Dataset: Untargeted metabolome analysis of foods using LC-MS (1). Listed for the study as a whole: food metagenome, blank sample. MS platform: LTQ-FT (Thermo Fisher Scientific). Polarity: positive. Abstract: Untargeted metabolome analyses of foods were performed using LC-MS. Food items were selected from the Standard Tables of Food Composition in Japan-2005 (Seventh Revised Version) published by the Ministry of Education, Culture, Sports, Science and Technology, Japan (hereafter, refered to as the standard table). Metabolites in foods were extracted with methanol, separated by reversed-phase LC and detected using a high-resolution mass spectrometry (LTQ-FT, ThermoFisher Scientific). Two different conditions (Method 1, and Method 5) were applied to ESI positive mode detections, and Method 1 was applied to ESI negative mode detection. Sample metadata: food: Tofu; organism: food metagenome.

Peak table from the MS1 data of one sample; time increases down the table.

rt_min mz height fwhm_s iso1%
12.32 728.142 3.5e4 11 33
12.32 690.578 3.4e4 19 -
12.32 613.850 3.3e4 6 -
12.32 789.224 2.8e4 19 -
12.32 852.240 2.3e4 15 31
12.32 580.208 2.2e4 11 -
12.35 690.187 9.5e4 13 31
12.35 768.240 7.3e4 22 28
12.35 1014.293 5.8e4 13 46
12.35 438.171 5.6e4 8 17
12.35 238.092 3.9e4 15 -
12.35 264.067 3.2e4 19 -
12.35 695.133 2.8e4 10 -
12.35 869.251 2.5e4 15 -
12.35 679.276 2.3e4 10 27
12.38 527.135 9.4e4 13 23
12.38 659.098 8.8e4 11 -
12.38 922.163 5.5e4 10 59
12.38 613.829 3.9e4 16 -
12.38 690.557 3.8e4 15 -
12.38 907.208 3.7e4 13 46
12.38 789.205 2.7e4 23 -
12.38 265.073 2.7e4 20 -
12.38 552.450 2.4e4 10 -
12.38 617.031 2.3e4 17 26
12.38 424.963 2.2e4 17 -
12.40 549.117 9.4e4 15 20
12.40 580.047 6.7e4 10 19
12.40 841.330 4.7e4 13 37
12.40 930.293 3.5e4 20 44
12.46 286.053 2.3e4 14 -
12.49 684.255 6.3e4 48 26
12.49 613.849 2.6e4 9 -
12.52 682.099 2.5e4 26 -
12.52 652.116 2.5e4 16 -
12.52 613.841 2.1e4 19 -
12.64 330.093 3.7e4 13 12
12.70 706.180 3.4e4 11 45
12.70 364.065 2.8e4 13 -
12.89 678.245 6.9e4 13 24
